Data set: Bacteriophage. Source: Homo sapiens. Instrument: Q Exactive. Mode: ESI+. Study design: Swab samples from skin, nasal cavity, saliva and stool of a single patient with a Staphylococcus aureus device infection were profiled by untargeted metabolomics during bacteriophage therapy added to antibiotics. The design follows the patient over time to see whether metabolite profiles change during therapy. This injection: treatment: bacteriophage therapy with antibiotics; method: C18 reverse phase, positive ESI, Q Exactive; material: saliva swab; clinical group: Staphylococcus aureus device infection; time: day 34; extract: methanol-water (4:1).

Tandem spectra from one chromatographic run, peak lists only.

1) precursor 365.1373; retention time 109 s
70.0655 (Intensität 5)
115.0822 (Intensität 2)
129.1018 (Intensität 2)
225.0931 (Intensität 2)
264.8823 (Intensität 2)
307.8138 (Intensität 2)
319.1204 (Intensität 2)
347.1680 (Intensität 36)
365.1359 (Intensität 100)

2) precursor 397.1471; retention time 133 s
64.0571 (Intensität 25)
70.0655 (Intensität 97)
71.0688 (Intensität 31)
84.0806 (Intensität 44)
86.0964 (Intensität 69)
234.0867 (Intensität 60)
235.0942 (Intensität 100)
379.1738 (Intensität 33)

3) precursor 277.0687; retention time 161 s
70.0656 (Intensität 3)
93.0701 (Intensität 3)
95.0488 (Intensität 2)
97.0648 (Intensität 2)
108.0446 (Intensität 4)
109.0650 (Intensität 4)
119.0854 (Intensität 2)
121.1017 (Intensität 2)
125.0600 (Intensität 3)
125.0963 (Intensität 2)
126.0552 (Intensität 3)
149.0965 (Intensität 4)
165.0915 (Intensität 2)
173.0960 (Intensität 2)
191.1069 (Intensität 5)
259.1419 (Intensität 3)
259.1692 (Intensität 2)
277.0686 (Intensität 100)

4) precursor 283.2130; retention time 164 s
70.0654 (Intensität 100)
112.0869 (Intensität 68)
121.0283 (Intensität 1)
181.0495 (Intensität 3)
283.2130 (Intensität 16)

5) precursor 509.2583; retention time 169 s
70.0655 (Intensität 15)
80.9219 (Intensität 5)
82.0185 (Intensität 5)
86.0966 (Intensität 12)
103.8676 (Intensität 5)
120.0809 (Intensität 12)
193.0317 (Intensität 5)
509.2593 (Intensität 100)

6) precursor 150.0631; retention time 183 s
95.0488 (Intensität 1)
96.0521 (Intensität 2)
105.0332 (Intensität 28)
106.0364 (Intensität 96)
150.0625 (Intensität 100)

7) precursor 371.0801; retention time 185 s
56.9653 (Intensität 4)
105.0336 (Intensität 6)
150.9841 (Intensität 7)
179.0016 (Intensität 15)
194.9740 (Intensität 2)
197.0122 (Intensität 100)
212.9843 (Intensität 6)
215.0228 (Intensität 37)
220.0288 (Intensität 3)
220.9897 (Intensität 3)
239.0005 (Intensität 9)
249.0441 (Intensität 2)
265.0159 (Intensität 13)
267.0542 (Intensität 43)
283.0266 (Intensität 24)
285.0645 (Intensität 12)
290.0702 (Intensität 2)
371.0803 (Intensität 38)

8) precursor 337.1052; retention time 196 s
81.0701 (Intensität 4)
93.0702 (Intensität 3)
95.0490 (Intensität 3)
107.0857 (Intensität 3)
121.1011 (Intensität 2)
123.0808 (Intensität 3)
125.0961 (Intensität 3)
135.0806 (Intensität 3)
149.0965 (Intensität 3)
153.0915 (Intensität 2)
163.1116 (Intensität 2)
165.0917 (Intensität 3)
167.1069 (Intensität 3)
301.1814 (Intensität 3)
319.1551 (Intensität 2)
319.1907 (Intensität 4)
319.2366 (Intensität 2)
337.1053 (Intensität 100)

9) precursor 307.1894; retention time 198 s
71.0496 (Intensität 7)
81.0701 (Intensität 7)
95.0858 (Intensität 6)
99.0441 (Intensität 8)
99.0804 (Intensität 6)
107.0855 (Intensität 8)
109.0648 (Intensität 7)
119.0855 (Intensität 8)
121.0648 (Intensität 7)
123.0803 (Intensität 8)
135.0809 (Intensität 7)
145.1012 (Intensität 7)
149.0960 (Intensität 9)
163.1117 (Intensität 6)
271.1690 (Intensität 7)
289.1435 (Intensität 6)
289.1801 (Intensität 12)
307.1888 (Intensität 100)

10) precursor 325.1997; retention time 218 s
81.0701 (Intensität 10)
93.0700 (Intensität 15)
95.0856 (Intensität 8)
99.0444 (Intensität 9)
99.0804 (Intensität 13)
109.0650 (Intensität 8)
109.1013 (Intensität 8)
121.0651 (Intensität 9)
125.0962 (Intensität 11)
127.1118 (Intensität 8)
137.0961 (Intensität 12)
155.0706 (Intensität 13)
155.1064 (Intensität 13)
183.1384 (Intensität 8)
209.1173 (Intensität 8)
289.1808 (Intensität 14)
307.1909 (Intensität 13)
325.1974 (Intensität 100)

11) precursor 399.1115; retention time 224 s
56.9655 (Intensität 3)
59.0498 (Intensität 2)
67.0547 (Intensität 2)
81.0703 (Intensität 2)
97.1014 (Intensität 2)
105.0337 (Intensität 2)
125.0964 (Intensität 2)
131.0017 (Intensität 2)
160.9919 (Intensität 2)
179.0015 (Intensität 18)
197.0122 (Intensität 100)
211.0276 (Intensität 3)
215.0228 (Intensität 39)
220.0290 (Intensität 2)
237.0440 (Intensität 3)
295.0857 (Intensität 24)
313.0967 (Intensität 7)
399.1106 (Intensität 51)

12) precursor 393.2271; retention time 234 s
71.0495 (Intensität 12)
93.0700 (Intensität 10)
95.0491 (Intensität 9)
95.0860 (Intensität 10)
99.0443 (Intensität 14)
107.0857 (Intensität 11)
109.0649 (Intensität 10)
123.0806 (Intensität 20)
125.0962 (Intensität 19)
127.1117 (Intensität 15)
137.0960 (Intensität 10)
145.1013 (Intensität 9)
155.1068 (Intensität 10)
163.1121 (Intensität 11)
205.1224 (Intensität 15)
375.2150 (Intensität 9)
375.2567 (Intensität 10)
393.2247 (Intensität 100)

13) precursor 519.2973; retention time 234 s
81.0702 (Intensität 7)
83.0495 (Intensität 8)
85.0646 (Intensität 7)
89.0599 (Intensität 10)
95.0492 (Intensität 8)
95.0857 (Intensität 10)
99.0438 (Intensität 9)
107.0851 (Intensität 9)
109.0651 (Intensität 7)
111.0810 (Intensität 7)
125.0958 (Intensität 10)
127.1117 (Intensität 8)
131.0856 (Intensität 7)
133.1015 (Intensität 9)
163.1117 (Intensität 10)
309.1673 (Intensität 6)
363.2132 (Intensität 7)
519.2947 (Intensität 100)

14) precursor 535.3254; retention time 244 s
81.0338 (Intensität 7)
83.0495 (Intensität 8)
93.0699 (Intensität 9)
97.0650 (Intensität 6)
107.0858 (Intensität 9)
125.0957 (Intensität 8)
143.1066 (Intensität 6)
149.0579 (Intensität 6)
149.0964 (Intensität 9)
155.1074 (Intensität 6)
161.0960 (Intensität 6)
193.1201 (Intensität 7)
309.1665 (Intensität 6)
335.1833 (Intensität 14)
379.2094 (Intensität 14)
393.2288 (Intensität 6)
419.2425 (Intensität 10)
535.3315 (Intensität 100)

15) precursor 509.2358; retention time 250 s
55.0547 (Intensität 6)
69.0339 (Intensität 7)
91.9064 (Intensität 6)
93.0701 (Intensität 8)
95.0494 (Intensität 9)
95.0856 (Intensität 8)
99.0440 (Intensität 6)
107.0856 (Intensität 9)
109.0650 (Intensität 6)
121.1011 (Intensität 8)
123.0804 (Intensität 7)
125.0965 (Intensität 11)
133.1011 (Intensität 7)
153.0912 (Intensität 7)
163.1119 (Intensität 10)
367.1611 (Intensität 6)
382.3453 (Intensität 7)
509.2357 (Intensität 100)

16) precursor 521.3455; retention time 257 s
55.0549 (Intensität 51)
71.0496 (Intensität 60)
81.0704 (Intensität 51)
83.0493 (Intensität 54)
93.0699 (Intensität 69)
107.0857 (Intensität 85)
109.0642 (Intensität 67)
109.1014 (Intensität 95)
119.0857 (Intensität 60)
121.0653 (Intensität 49)
123.0422 (Intensität 49)
125.0959 (Intensität 100)
127.1117 (Intensität 79)
131.0861 (Intensität 54)
149.0597 (Intensität 87)
163.0761 (Intensität 55)
163.1119 (Intensität 64)
333.1690 (Intensität 47)

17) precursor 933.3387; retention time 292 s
105.0336 (Intensität 7)
149.0598 (Intensität 45)
179.0015 (Intensität 6)
197.0122 (Intensität 41)
215.0228 (Intensität 18)
223.0278 (Intensität 8)
241.0385 (Intensität 4)
249.0430 (Intensität 3)
267.0543 (Intensität 35)
285.0649 (Intensität 10)
327.0543 (Intensität 19)
345.0659 (Intensität 6)
347.0107 (Intensität 4)
371.0805 (Intensität 41)
389.0915 (Intensität 6)
451.0369 (Intensität 51)
469.0477 (Intensität 36)
619.2253 (Intensität 100)

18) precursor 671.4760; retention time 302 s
89.0600 (Intensität 2)
95.0853 (Intensität 2)
107.0857 (Intensität 1)
133.0863 (Intensität 3)
142.0668 (Intensität 1)
299.3506 (Intensität 1)
337.2042 (Intensität 8)
355.2160 (Intensität 80)
357.1463 (Intensität 6)
373.2263 (Intensität 100)
374.2292 (Intensität 2)
391.2383 (Intensität 6)
396.2415 (Intensität 6)
671.4802 (Intensität 17)

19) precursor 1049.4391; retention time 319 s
50.9819 (Intensität 5)
95.8785 (Intensität 5)
99.0803 (Intensität 6)
105.0336 (Intensität 100)
163.0753 (Intensität 43)
172.2228 (Intensität 6)
197.0122 (Intensität 8)
337.2395 (Intensität 6)
365.4040 (Intensität 6)
401.1681 (Intensität 14)
419.1766 (Intensität 12)
707.2938 (Intensität 36)
981.9595 (Intensität 7)
1002.0918 (Intensität 8)

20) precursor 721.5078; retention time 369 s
71.9872 (Intensität 5)
89.0597 (Intensität 17)
116.0008 (Intensität 5)
184.0736 (Intensität 36)
185.9016 (Intensität 8)
313.9325 (Intensität 7)
461.1634 (Intensität 8)
721.5103 (Intensität 100)

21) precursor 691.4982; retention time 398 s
57.0705 (Intensität 11)
71.0861 (Intensität 6)
95.0861 (Intensität 7)
101.0852 (Intensität 5)
106.9919 (Intensität 6)
149.0597 (Intensität 6)
184.0736 (Intensität 18)
233.8807 (Intensität 6)
287.1364 (Intensität 5)
469.4824 (Intensität 6)
504.1940 (Intensität 6)
550.4894 (Intensität 12)
691.4970 (Intensität 100)

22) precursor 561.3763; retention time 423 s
57.0704 (Intensität 8)
59.0497 (Intensität 21)
67.0545 (Intensität 8)
71.0860 (Intensität 9)
71.0917 (Intensität 6)
81.0702 (Intensität 13)
87.0438 (Intensität 6)
93.0700 (Intensität 7)
97.0650 (Intensität 6)
121.1013 (Intensität 6)
159.1163 (Intensität 8)
249.1109 (Intensität 21)
260.2379 (Intensität 15)
301.0273 (Intensität 6)
561.3752 (Intensität 100)

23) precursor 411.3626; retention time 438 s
69.0703 (Intensität 17)
71.0861 (Intensität 12)
81.0703 (Intensität 39)
83.0858 (Intensität 14)
93.0700 (Intensität 12)
95.0856 (Intensität 23)
107.0855 (Intensität 22)
109.1014 (Intensität 21)
121.1015 (Intensität 13)
123.1172 (Intensität 15)
131.0860 (Intensität 13)
135.1169 (Intensität 13)
157.1017 (Intensität 13)
159.1176 (Intensität 15)
253.1942 (Intensität 13)
271.2072 (Intensität 13)
393.3520 (Intensität 27)
411.3684 (Intensität 100)

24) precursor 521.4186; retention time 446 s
69.0702 (Intensität 9)
71.0861 (Intensität 14)
81.0703 (Intensität 11)
95.0858 (Intensität 16)
109.1014 (Intensität 11)
321.2394 (Intensität 15)
478.1119 (Intensität 9)
521.4214 (Intensität 100)

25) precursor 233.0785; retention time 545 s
62.8898 (Intensität 5)
91.9014 (Intensität 11)
102.0375 (Intensität 7)
117.8876 (Intensität 7)
146.1638 (Intensität 8)
192.1298 (Intensität 7)
233.0784 (Intensität 100)

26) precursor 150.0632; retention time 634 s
67.9354 (Intensität 2)
72.9375 (Intensität 1)
90.9033 (Intensität 4)
96.0526 (Intensität 1)
99.0035 (Intensität 2)
105.0336 (Intensität 18)
105.9630 (Intensität 1)
106.0370 (Intensität 63)
108.9143 (Intensität 1)
116.9662 (Intensität 1)
122.0193 (Intensität 6)
126.9718 (Intensität 1)
131.9301 (Intensität 2)
132.0039 (Intensität 1)
139.9823 (Intensität 1)
140.9513 (Intensität 2)
144.9827 (Intensität 2)
150.0633 (Intensität 100)

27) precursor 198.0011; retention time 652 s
89.0267 (Intensität 5)
156.9745 (Intensität 6)
174.9851 (Intensität 100)
198.0013 (Intensität 44)
